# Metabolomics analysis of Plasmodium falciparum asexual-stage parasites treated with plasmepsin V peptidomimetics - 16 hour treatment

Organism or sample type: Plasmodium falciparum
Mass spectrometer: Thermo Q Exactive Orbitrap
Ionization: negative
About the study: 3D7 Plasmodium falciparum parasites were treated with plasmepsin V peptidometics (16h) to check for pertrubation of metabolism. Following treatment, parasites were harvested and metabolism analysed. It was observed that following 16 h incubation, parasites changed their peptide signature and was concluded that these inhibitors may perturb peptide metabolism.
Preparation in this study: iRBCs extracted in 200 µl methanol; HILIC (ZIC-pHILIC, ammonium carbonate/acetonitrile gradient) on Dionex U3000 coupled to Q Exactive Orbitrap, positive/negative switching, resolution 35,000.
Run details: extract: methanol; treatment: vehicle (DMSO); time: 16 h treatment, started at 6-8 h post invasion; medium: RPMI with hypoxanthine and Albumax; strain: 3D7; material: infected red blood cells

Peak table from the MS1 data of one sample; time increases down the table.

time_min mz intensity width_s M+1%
1.44 515.850 1.2e5 8 -
1.44 122.958 1.0e5 15 -
1.44 122.952 6.4e4 14 -
1.45 188.962 7.5e4 9 -
1.45 931.192 6.2e4 9 -
1.47 979.345 7.9e4 44 -
1.47 845.732 7.3e4 17 -
1.47 630.834 6.0e4 6 -
1.48 368.884 1.5e5 41 -
1.48 613.300 1.3e5 16 -
1.48 825.228 1.3e5 14 -
1.48 754.420 8.7e4 15 -
1.48 1071.978 7.5e4 13 -
1.48 932.695 6.9e4 28 -
1.50 739.261 1.2e5 21 -
1.50 188.967 8.7e4 5 -
1.50 228.969 7.7e4 5 -
1.50 719.096 6.7e4 6 -
1.50 752.771 5.8e4 11 -
1.52 91.639 7.8e4 20 -
1.52 100.978 7.3e4 17 -
1.52 909.711 7.3e4 5 -
1.52 724.774 6.5e4 10 -
1.53 758.778 9.8e4 8 -
1.53 864.724 6.9e4 6 -
1.53 700.485 5.8e4 12 -
1.55 1003.671 1.6e5 7 -
1.55 682.125 9.3e4 3 -
1.55 188.916 8.1e4 30 -
1.55 652.815 8.0e4 15 -
1.55 325.904 6.9e4 8 -
1.55 906.736 5.9e4 16 -
1.56 727.781 8.6e4 18 -
1.56 614.802 8.4e4 12 -
1.56 504.859 6.9e4 12 -
1.58 944.023 9.8e4 11 -
1.58 792.746 6.2e4 11 -
1.58 689.450 5.9e4 5 -
1.60 873.381 1.4e5 11 -
1.60 188.909 1.1e5 9 -
1.60 122.952 7.5e4 8 -
1.60 100.974 6.6e4 8 -
1.61 939.703 6.6e4 9 -
1.63 694.808 1.5e5 4 -
1.63 736.799 9.3e4 8 -
1.63 762.484 8.8e4 6 -
1.63 992.689 6.8e4 8 -
1.64 420.877 9.5e4 5 -
1.64 599.833 7.0e4 8 -
1.66 895.370 1.8e5 4 -
1.66 813.737 1.1e5 8 -
1.66 557.294 9.0e4 6 -
1.68 860.048 1.3e5 12 -
1.68 919.699 7.8e4 4 -
1.68 121.029 6.3e4 7 -
1.68 961.694 5.8e4 7 -
1.71 188.972 1.2e5 8 -
1.71 122.984 8.1e4 10 -
1.71 100.998 7.3e4 10 -
1.71 789.782 7.0e4 10 -
1.72 966.013 1.2e5 7 -
1.72 1001.334 8.7e4 12 -
1.72 129.056 6.1e4 7 -
1.74 1015.675 6.0e4 9 -
1.76 228.975 8.6e4 4 -
1.76 294.938 7.7e4 38 -
1.77 972.684 1.1e5 19 -
1.77 705.800 1.0e5 11 -
1.77 769.772 9.5e4 12 -
1.77 91.639 8.3e4 20 -
1.79 719.264 1.4e5 12 -
1.79 886.729 9.7e4 8 -
1.79 648.119 9.0e4 10 -
1.79 144.111 6.0e4 16 -
1.80 845.230 9.3e4 28 -
1.80 122.977 8.0e4 22 -
1.80 917.726 7.1e4 17 -
1.80 100.993 6.7e4 7 -
1.80 250.036 6.3e4 13 -
1.82 188.925 1.2e5 25 -
1.82 773.435 6.1e4 5 -
1.84 613.299 1.2e5 11 -
1.84 855.728 1.2e5 11 -
1.84 580.314 1.1e5 5 -
1.84 1071.978 8.4e4 10 -
1.84 754.421 8.3e4 9 -
1.84 767.750 8.1e4 13 -
1.84 122.957 7.8e4 4 -
1.85 666.781 1.0e5 8 -
1.85 284.268 8.0e4 5 -
1.85 686.781 7.3e4 25 -
1.88 702.793 9.4e4 10 -
1.88 811.763 6.2e4 13 -
1.90 838.396 8.5e4 6 -
1.90 228.913 8.4e4 16 -
1.92 928.719 7.9e4 11 -
1.92 710.118 7.9e4 17 -
1.92 800.774 7.7e4 11 -
1.93 886.728 1.1e5 6 -
1.93 188.905 7.3e4 11 -
1.93 746.755 7.0e4 31 -
1.93 1049.986 6.1e4 14 -
1.95 526.832 2.4e5 136 -
1.95 652.818 1.2e5 13 -
1.95 716.790 1.1e5 9 -
1.95 1001.335 8.5e4 7 -
1.95 560.817 7.7e4 12 -
1.95 931.025 6.1e4 7 -
1.96 992.691 5.8e4 5 -
1.98 100.979 9.2e4 9 -
1.98 732.428 7.8e4 12 -
2.00 1120.632 8.3e4 11 -
2.01 228.895 9.3e4 17 -
2.01 91.638 8.5e4 7 -
2.03 898.210 7.2e4 21 -
2.04 873.382 1.5e5 5 -
2.04 772.246 9.8e4 8 -
2.08 228.900 7.0e4 11 -
2.09 100.997 6.7e4 7 -
2.09 294.966 6.5e4 15 -
2.09 206.047 6.5e4 7 -
2.09 143.035 5.8e4 10 -
2.11 694.808 1.1e5 31 -
2.12 188.971 1.4e5 18 -
2.12 979.345 1.1e5 11 -
2.12 228.975 8.9e4 12 -
2.12 820.781 7.4e4 6 -
2.12 143.071 6.1e4 15 -
2.14 224.166 1.0e5 21 -
2.14 652.789 9.4e4 10 -
2.14 100.979 8.0e4 10 -
2.14 661.451 7.9e4 24 -
2.14 1056.651 6.9e4 11 -
2.14 206.918 6.1e4 6 -
2.14 630.834 6.0e4 8 -
2.16 984.175 9.4e4 8 -
2.16 767.749 9.1e4 8 -
2.16 738.113 8.4e4 12 -
2.16 931.193 7.3e4 10 -
2.16 1116.639 6.4e4 15 -
2.17 741.504 1.0e5 35 -
2.17 833.745 9.6e4 20 -
2.17 144.111 6.2e4 10 -
2.17 773.438 5.9e4 10 -
2.19 188.911 1.3e5 8 -
2.19 1142.618 1.1e5 12 -
2.19 100.975 7.9e4 18 -
2.19 652.815 7.7e4 5 -
2.20 125.900 1.1e5 5 -
2.20 580.814 7.8e4 12 -
2.20 898.711 6.2e4 12 -
2.22 122.953 8.5e4 19 -
2.22 719.097 6.6e4 16 -
2.24 686.281 1.3e5 25 -
2.24 557.294 7.0e4 6 -
2.25 860.050 1.3e5 25 -
2.25 700.484 6.7e4 11 -
2.25 800.774 6.5e4 13 -
2.25 864.724 6.3e4 5 -
2.25 845.728 6.1e4 17 -
2.27 878.212 7.9e4 13 -
2.27 928.720 7.8e4 11 -
2.27 560.818 6.8e4 12 -
2.27 154.087 6.2e4 8 -
2.27 906.737 5.9e4 8 -
2.28 944.023 1.1e5 17 -
2.30 165.019 9.8e4 20 -
2.30 193.051 7.8e4 9 -
2.30 228.901 7.3e4 5 -
2.30 683.774 6.1e4 6 -
2.32 228.971 9.5e4 7 -
2.32 188.916 8.6e4 9 -
2.32 790.074 6.0e4 8 -
2.33 188.969 1.4e5 6 -
2.33 966.014 1.0e5 8 -
2.33 122.983 8.2e4 8 -
2.35 758.777 1.4e5 21 -
2.35 813.735 1.1e5 13 -
2.35 122.977 1.1e5 19 -
2.35 641.825 6.7e4 21 -
2.35 294.965 5.9e4 7 -
2.36 780.762 1.4e5 14 -
2.36 972.684 6.5e4 14 -
2.38 188.906 1.2e5 9 -
2.38 610.825 1.1e5 10 -
2.38 188.962 9.0e4 33 -
2.38 738.115 7.0e4 7 -
2.38 684.111 5.9e4 11 -
2.40 557.842 9.0e4 10 -
2.40 143.035 7.6e4 12 -
2.41 683.771 1.1e5 6 -
2.41 560.316 9.3e4 11 -
2.41 91.639 8.8e4 27 -
2.41 852.721 6.8e4 10 -
2.41 919.703 6.7e4 10 -
2.43 979.344 1.1e5 8 -
2.43 487.306 9.1e4 27 -
2.43 853.756 8.0e4 10 -
2.43 811.766 6.6e4 7 -
2.44 303.909 1.5e5 10 -
